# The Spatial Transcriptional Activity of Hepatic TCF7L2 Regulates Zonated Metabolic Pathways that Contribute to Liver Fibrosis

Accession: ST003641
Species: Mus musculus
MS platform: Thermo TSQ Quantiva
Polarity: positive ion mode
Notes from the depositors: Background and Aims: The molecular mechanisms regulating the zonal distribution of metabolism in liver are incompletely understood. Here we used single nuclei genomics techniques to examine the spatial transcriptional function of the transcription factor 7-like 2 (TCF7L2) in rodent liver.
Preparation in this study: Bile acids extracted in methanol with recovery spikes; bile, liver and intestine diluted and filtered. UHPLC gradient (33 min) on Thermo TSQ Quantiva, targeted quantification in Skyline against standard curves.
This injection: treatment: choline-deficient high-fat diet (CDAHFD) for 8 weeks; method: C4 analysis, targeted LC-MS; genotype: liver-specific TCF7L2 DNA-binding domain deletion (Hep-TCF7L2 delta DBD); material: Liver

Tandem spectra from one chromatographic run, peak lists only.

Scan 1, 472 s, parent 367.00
mass, Int.
367.000, 100

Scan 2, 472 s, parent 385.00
mass, Int.
385.000, 100

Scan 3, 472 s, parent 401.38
mass, Int.
401.380, 100
383.330, 3
177.190, 1

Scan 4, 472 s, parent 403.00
mass, Int.
403.000, 100
385.000, 1

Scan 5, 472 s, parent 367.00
mass, Int.
367.000, 100

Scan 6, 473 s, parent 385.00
mass, Int.
385.000, 100

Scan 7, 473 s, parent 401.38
mass, Int.
401.380, 100
383.330, 3
177.190, 1

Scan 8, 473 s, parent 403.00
mass, Int.
403.000, 100
385.000, 1

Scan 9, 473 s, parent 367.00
mass, Int.
367.000, 100

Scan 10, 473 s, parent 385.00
mass, Int.
385.000, 100

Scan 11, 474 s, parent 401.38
mass, Int.
401.380, 100
383.330, 3
177.190, 1

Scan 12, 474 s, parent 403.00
mass, Int.
403.000, 100
385.000, 1
